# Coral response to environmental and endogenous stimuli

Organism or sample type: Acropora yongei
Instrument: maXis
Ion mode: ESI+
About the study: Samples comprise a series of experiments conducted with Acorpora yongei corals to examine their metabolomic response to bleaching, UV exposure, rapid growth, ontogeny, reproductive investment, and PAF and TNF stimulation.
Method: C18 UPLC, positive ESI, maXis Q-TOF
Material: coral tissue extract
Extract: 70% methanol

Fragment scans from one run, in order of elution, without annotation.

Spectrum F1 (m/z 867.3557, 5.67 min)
strong (>30%): 453.170 455.171
medium (5-30%): 120.079 158.965 187.151 242.116 356.191 379.176 418.888 431.124 436.713 443.212 453.269 454.117 454.168 458.202 535.148 561.339 593.345 619.772 735.725 768.381

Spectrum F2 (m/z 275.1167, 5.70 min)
strong (>30%): 131.002 147.029 149.013 156.036 191.026
medium (5-30%): 97.025 105.069 108.053 110.025 119.019 119.038 123.014 124.026 138.026 158.998 161.074 161.133 165.052 166.084 167.025 203.026 235.039

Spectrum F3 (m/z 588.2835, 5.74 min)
strong (>30%): 139.110 184.072 191.140 311.230 403.284
medium (5-30%): 123.079 125.001 140.114 145.063 145.103 147.115 164.010 173.018 214.150 227.175 254.140 264.064 271.220 283.235 305.910 388.306 436.147

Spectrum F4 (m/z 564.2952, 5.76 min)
strong (>30%): 146.982 359.257 381.239 505.233
medium (5-30%): 105.074 119.084 133.103 145.101 147.009 197.130 201.164 204.039 341.178 360.262 382.243 506.239
weak (<5%): 109.106 131.082 147.123 425.276 505.300 544.284

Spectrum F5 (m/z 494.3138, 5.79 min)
strong (>30%): 184.072
medium (5-30%): 93.069 94.073 97.031 100.050 101.023 105.068 107.089 111.043 127.037 133.103 135.116 145.051 145.100 159.115 161.132 163.069 171.068 171.118 238.122 333.242 359.221

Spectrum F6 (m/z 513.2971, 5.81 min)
strong (>30%): 121.102 147.120 160.119 161.131 199.148 259.206 260.208 511.285
medium (5-30%): 95.089 104.107 105.070 119.084 133.102 167.109 173.132 175.115 188.149 211.210 215.178 231.175 241.195 351.256

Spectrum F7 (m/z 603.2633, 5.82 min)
strong (>30%): 535.284 536.284
medium (5-30%): 98.986 175.957 184.072 194.999 222.139 266.060 279.176 295.047 318.168 324.138 333.169 339.189 340.011 419.273 425.158 485.389 489.744 494.777 533.295 556.263

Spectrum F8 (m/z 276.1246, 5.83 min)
strong (>30%): 119.019 131.001 149.014 156.035 170.995 191.020
medium (5-30%): 91.056 112.990 118.035 119.084 147.032 153.016 158.998 161.075 166.089 184.071 195.104 200.092 203.023 227.012 227.036 251.036

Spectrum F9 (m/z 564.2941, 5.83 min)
strong (>30%): 104.109 146.980 505.232 506.236
medium (5-30%): 173.010 184.071 187.015 191.111 202.161 208.058 221.108 237.134 246.049 255.163 324.884 332.940 343.189 353.189 375.149 451.504 459.839 505.131

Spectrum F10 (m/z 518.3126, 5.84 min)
strong (>30%): 184.072
medium (5-30%): 104.108 125.000 163.015 189.165 321.046 328.737 333.221 335.330 338.881 340.179 350.930 364.757 395.488 395.987 396.883 399.186 401.806 403.236 457.246 459.246 518.315

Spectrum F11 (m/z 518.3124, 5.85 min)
strong (>30%): 104.107 184.073
medium (5-30%): 105.111 132.054 133.062 135.076 183.860 185.075 187.072 199.889 228.059 243.024 245.044 251.056 258.118 278.956 320.016 375.253 389.138 424.448 500.317 514.347

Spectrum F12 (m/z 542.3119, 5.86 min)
strong (>30%): 184.074
medium (5-30%): 104.108 105.108 111.119 125.002 135.074 169.087 177.086 178.856 185.082 211.091 215.103 219.044 258.105 274.975 275.213 346.822 395.480 409.264 481.225 490.241 540.321

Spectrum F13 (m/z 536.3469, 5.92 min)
strong (>30%): 104.107 132.102
medium (5-30%): 104.058 105.109 129.050 182.992 249.180 254.921 278.857 281.098 293.141 304.196 304.835 349.194 359.270 363.215 368.766 371.216 401.192 437.203 438.190 534.660

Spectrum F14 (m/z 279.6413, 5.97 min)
strong (>30%): 112.989 125.002 143.002 162.947 184.073 198.972 240.100
medium (5-30%): 95.085 112.015 118.921 131.000 154.943 156.038 181.024 185.044 210.969 215.918 216.983 237.134 248.151 250.101 277.138

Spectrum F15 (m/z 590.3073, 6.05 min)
strong (>30%): 146.980 184.073 349.274 385.273 405.298 407.259 531.242 532.253
medium (5-30%): 121.106 185.080 206.111 290.230 309.215 331.263 349.206 386.281 388.293 405.220 406.311 408.265 418.935 532.688

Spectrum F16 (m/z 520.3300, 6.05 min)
strong (>30%): 184.072
medium (5-30%): 104.107 143.882 161.017 185.076 187.080 191.194 201.005 226.910 253.142 307.266 320.954 321.871 333.674 337.275 377.887 395.488 424.309 476.156 517.389
weak (<5%): 121.101 186.074

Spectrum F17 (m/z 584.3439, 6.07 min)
strong (>30%): 525.283
medium (5-30%): 107.966 184.074 425.268 481.255 526.286 527.286
weak (<5%): 149.094 171.021 211.144 258.125 367.204 368.220 425.314 426.276 469.241 482.264 531.255 563.368

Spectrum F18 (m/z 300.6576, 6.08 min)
strong (>30%): 104.108 105.002 132.101 147.082 184.075 234.136
medium (5-30%): 86.096 97.971 121.108 130.999 133.104 155.057 155.085 177.051 195.110 200.109 209.130 229.042 230.102 232.114 282.284 290.172

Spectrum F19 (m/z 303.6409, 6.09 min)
strong (>30%): 104.108 112.993 114.005 131.001 132.027 136.930 139.077 149.036 158.035 159.111 179.027 181.027 184.072 185.036 195.113 213.245 228.189 236.158 240.099 274.108 283.201 296.055

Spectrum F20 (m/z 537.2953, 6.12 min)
strong (>30%): 537.302
medium (5-30%): 157.006 157.101 184.070 207.129 227.060 233.146 243.948 248.923 255.137 265.096 265.210 294.941 304.922 310.203 334.907 391.887 394.879 432.994 519.251 530.994 535.328

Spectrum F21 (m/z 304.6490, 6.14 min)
strong (>30%): 104.106 112.993 125.000 184.073 240.100 241.103 269.096
medium (5-30%): 119.088 131.003 136.926 148.039 158.040 165.059 166.059 180.958 181.022 198.970 199.977 210.089 237.076 252.098 254.998

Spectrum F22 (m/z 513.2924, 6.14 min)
strong (>30%): 513.300
medium (5-30%): 93.068 123.041 123.118 124.076 164.143 175.039 184.068 201.152 202.065 208.158 211.120 244.933 249.039 259.082 284.992 292.159 330.902 341.009 379.242 408.488 410.235

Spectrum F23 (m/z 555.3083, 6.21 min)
strong (>30%): 289.154
medium (5-30%): 177.029 233.092 290.154 291.156 307.164
weak (<5%): 104.105 158.973 210.075 234.086 235.010 251.098 259.075 289.279 291.201 303.080 354.897 405.008 511.279 518.318 552.290

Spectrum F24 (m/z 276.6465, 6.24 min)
strong (>30%): 104.109 112.989 121.068 124.953 131.091 137.939 139.011 164.041 180.112 184.072 193.969 198.968 230.999
medium (5-30%): 149.038 172.950 199.007 224.095 238.110 240.095 241.098 241.147 270.035

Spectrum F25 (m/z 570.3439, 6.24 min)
strong (>30%): 184.074
medium (5-30%): 104.107 121.101 126.883 133.098 182.089 185.060 203.005 208.092 237.975 239.174 323.107 335.297 358.184 364.281 370.181 385.265 486.012 493.269 510.248 531.338 558.302

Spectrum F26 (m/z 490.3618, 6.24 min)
strong (>30%): 104.108 132.101
medium (5-30%): 95.085 144.999 158.965 178.104 180.981 184.073 220.930 223.086 233.093 274.939 317.395 320.950 321.196 343.152 431.273 433.222 437.237 460.253 460.851 488.238

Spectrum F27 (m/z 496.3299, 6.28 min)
strong (>30%): 104.107 184.073
medium (5-30%): 98.990 105.112 124.998 185.076 218.147 221.129 236.147 309.170 313.270 346.200 363.186 419.254 478.330
weak (<5%): 107.964 159.065 249.159 314.282 337.290 343.192 351.213

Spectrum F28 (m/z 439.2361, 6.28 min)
strong (>30%): 439.242
medium (5-30%): 112.990 121.097 123.103 141.991 142.021 160.053 167.101 181.156 206.931 212.943 258.093 263.059 266.280 297.164 315.116 339.153 339.213 357.173 366.206 391.245 419.335

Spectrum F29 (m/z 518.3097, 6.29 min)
strong (>30%): 146.981 184.073 459.245 460.252
medium (5-30%): 104.105 105.109 106.066 149.131 166.063 196.040 247.036 313.274 363.184 376.882 381.175 403.236 404.496 433.287 459.304 459.336 460.288 503.407

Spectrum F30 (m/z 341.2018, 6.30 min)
strong (>30%): 91.061 107.086 117.068 121.101 123.094 129.071 131.084 135.117 143.083 147.101 155.090 159.121 160.114 167.091 169.103 186.925 214.109 242.173 246.177 266.131 268.155 324.231
